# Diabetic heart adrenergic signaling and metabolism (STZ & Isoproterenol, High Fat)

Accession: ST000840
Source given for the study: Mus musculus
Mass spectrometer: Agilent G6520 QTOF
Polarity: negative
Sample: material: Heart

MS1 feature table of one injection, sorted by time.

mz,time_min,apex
380.974,32.29,7.1e2
241.217,32.30,6.4e2
871.626,32.32,1.2e3
265.145,32.34,9.5e2
280.902,32.34,6.0e2
230.919,32.34,5.7e2
329.289,32.35,5.7e2
392.290,32.37,1.1e3
330.980,32.37,7.3e2
284.266,32.37,7.3e2
120.036,32.37,6.1e2
422.231,32.38,1.1e3
271.097,32.38,7.8e2
234.998,32.38,5.6e2
280.980,32.40,6.0e2
600.236,32.40,5.8e2
465.136,32.42,6.8e2
195.812,32.42,6.4e2
380.981,32.43,8.1e2
713.624,32.45,7.1e2
249.033,32.45,6.1e2
818.590,32.45,6.0e2
227.204,32.48,8.9e2
389.311,32.48,5.8e2
230.986,32.50,7.4e2
345.087,32.50,6.3e2
442.136,32.52,9.8e2
271.102,32.52,9.8e2
329.292,32.53,6.4e2
230.917,32.53,6.4e2
176.982,32.55,5.7e2
210.931,32.57,1.1e3
325.031,32.58,1.1e3
380.976,32.58,6.3e2
209.069,32.58,5.8e2
248.976,32.60,9.3e2
316.880,32.63,1.2e3
214.915,32.63,7.1e2
174.951,32.63,6.2e2
177.042,32.67,1.1e3
325.182,32.67,7.2e2
337.901,32.67,5.9e2
157.123,32.68,8.1e2
234.923,32.70,1.0e3
871.626,32.70,1.0e3
128.035,32.70,5.7e2
193.055,32.72,7.8e2
202.053,32.72,7.0e2
288.911,32.73,9.9e2
284.268,32.73,7.6e2
713.625,32.75,7.2e2
281.247,32.75,7.1e2
744.955,32.77,5.7e2
265.026,32.77,5.6e2
318.885,32.78,7.0e2
273.883,32.80,6.7e2
332.273,32.82,8.0e2
330.978,32.82,6.9e2
174.059,32.83,8.7e2
966.000,32.83,8.1e2
199.804,32.83,6.7e2
327.032,32.85,6.8e2
314.907,32.85,6.4e2
156.948,32.87,6.1e2
325.186,32.87,5.6e2
171.137,32.88,7.9e2
209.067,32.88,6.2e2
842.970,32.88,6.1e2
367.245,32.90,9.0e2
465.131,32.90,8.9e2
422.228,32.90,8.6e2
260.923,32.90,6.2e2
1019.959,32.92,6.1e2
316.884,32.93,8.9e2
818.576,32.93,6.3e2
188.939,32.95,7.5e2
380.975,32.95,7.4e2
152.940,32.95,5.7e2
174.954,32.98,6.9e2
193.056,33.00,6.4e2
332.269,33.03,8.5e2
693.972,33.03,7.7e2
345.097,33.08,6.0e2
235.000,33.08,5.9e2
155.947,33.10,7.0e2
442.139,33.11,8.9e2
330.921,33.11,8.0e2
367.242,33.11,7.2e2
1015.992,33.11,5.9e2
288.913,33.13,9.3e2
691.977,33.13,7.1e2
302.927,33.13,6.5e2
281.249,33.13,6.5e2
275.106,33.15,1.1e3
141.017,33.15,7.3e2
329.292,33.15,6.0e2
210.929,33.16,8.0e2
332.917,33.18,5.7e2
230.916,33.18,5.6e2
209.070,33.20,6.7e2
325.029,33.21,1.2e3
260.920,33.21,7.1e2
234.927,33.21,7.0e2
380.905,33.21,5.7e2
480.969,33.23,6.7e2
330.976,33.25,5.8e2
230.988,33.26,6.0e2
465.131,33.30,1.2e3
991.952,33.30,1.1e3
198.953,33.30,1.0e3
193.056,33.30,7.0e2
230.917,33.30,6.7e2
271.100,33.31,1.0e3
192.911,33.31,6.2e2
422.230,33.33,1.1e3
332.270,33.33,9.7e2
227.201,33.33,6.5e2
132.869,33.33,5.8e2
869.609,33.36,7.6e2
850.633,33.36,5.7e2
280.983,33.38,6.9e2
380.904,33.38,5.8e2
265.149,33.40,1.0e3
210.932,33.40,1.0e3
280.985,33.40,8.8e2
234.922,33.40,7.4e2
235.000,33.40,6.5e2
260.922,33.41,5.9e2
325.185,33.43,5.7e2
318.148,33.45,6.6e2
230.984,33.45,6.5e2
406.160,33.46,1.1e3
292.891,33.46,5.7e2
869.618,33.48,7.1e2
314.906,33.48,6.6e2
345.084,33.48,6.3e2
336.897,33.50,1.0e3
724.500,33.50,8.5e2
637.208,33.50,6.5e2
389.306,33.50,6.1e2
234.925,33.51,8.5e2
724.495,33.53,7.0e2
380.970,33.55,7.1e2
325.029,33.56,1.2e3
249.037,33.56,9.1e2
367.246,33.56,5.9e2
138.941,33.58,6.8e2
430.973,33.58,5.6e2
271.102,33.61,9.9e2
177.042,33.63,9.1e2
599.234,33.63,8.8e2
260.921,33.63,6.5e2
367.243,33.64,8.2e2
180.990,33.66,6.6e2
171.138,33.66,6.0e2
271.098,33.68,1.0e3
325.181,33.68,7.1e2
274.054,33.68,5.6e2
235.003,33.69,5.8e2
345.092,33.71,6.3e2
465.135,33.73,8.7e2
325.186,33.73,6.7e2
842.969,33.73,5.8e2
174.059,33.76,9.3e2
130.995,33.76,7.1e2
152.940,33.78,6.6e2
330.920,33.79,8.8e2
281.251,33.81,7.5e2
197.809,33.83,9.0e2
174.062,33.86,7.6e2
274.880,33.86,6.5e2
273.885,33.86,6.0e2
196.904,33.88,1.2e3
177.040,33.88,8.0e2
180.989,33.88,6.4e2
280.901,33.88,5.8e2
392.292,33.89,8.4e2
230.987,33.89,6.3e2
195.811,33.89,6.1e2
233.925,33.91,8.7e2
280.987,33.91,6.8e2
877.947,33.91,5.9e2
177.044,33.94,8.0e2
98.952,33.96,7.1e2
157.123,33.96,5.9e2
744.952,33.98,6.0e2
227.203,33.98,5.6e2
234.924,33.99,7.1e2
284.265,33.99,5.7e2
600.235,34.03,5.8e2
195.810,34.06,6.7e2
367.246,34.06,6.1e2
869.610,34.08,6.6e2
260.919,34.09,7.4e2
155.948,34.09,5.7e2
406.157,34.13,9.5e2
193.055,34.13,6.8e2
230.916,34.13,6.3e2
192.911,34.13,6.0e2
256.240,34.16,7.9e2
280.984,34.18,7.2e2
241.212,34.18,6.0e2
423.229,34.18,5.8e2
274.050,34.18,5.7e2
345.093,34.18,5.7e2
465.124,34.21,9.0e2
234.923,34.23,7.1e2
613.901,34.23,6.3e2
176.982,34.23,6.0e2
389.308,34.26,6.1e2
288.907,34.28,8.1e2
141.017,34.28,7.4e2
367.242,34.28,7.2e2
275.108,34.29,8.9e2
260.918,34.29,6.7e2
174.957,34.31,6.2e2
325.031,34.32,1.1e3
275.105,34.32,9.1e2
325.183,34.32,5.9e2
465.131,34.37,1.1e3
635.210,34.37,1.1e3
263.006,34.37,9.2e2
422.231,34.39,1.2e3
938.995,34.39,9.2e2
195.813,34.39,7.3e2
430.975,34.39,6.4e2
312.910,34.42,1.1e3
713.628,34.44,8.0e2
376.845,34.44,5.8e2
120.038,34.46,8.6e2
256.237,34.47,7.1e2
288.913,34.49,6.9e2
196.907,34.51,1.1e3
637.211,34.51,6.8e2
260.922,34.52,6.4e2
430.974,34.56,8.1e2
249.038,34.59,7.3e2
330.976,34.61,7.8e2
263.010,34.61,7.6e2
259.920,34.61,7.3e2
325.031,34.64,1.0e3
330.917,34.64,7.7e2
188.939,34.66,7.9e2
281.246,34.69,5.8e2
174.058,34.71,6.4e2
152.939,34.72,5.6e2
265.028,34.74,7.3e2
233.043,34.76,1.2e3
325.025,34.77,1.0e3
146.027,34.77,1.0e3
193.053,34.77,6.9e2
749.596,34.77,6.1e2
263.005,34.79,7.8e2
274.882,34.81,6.1e2
325.186,34.82,6.6e2
260.922,34.84,6.3e2
259.924,34.86,6.7e2
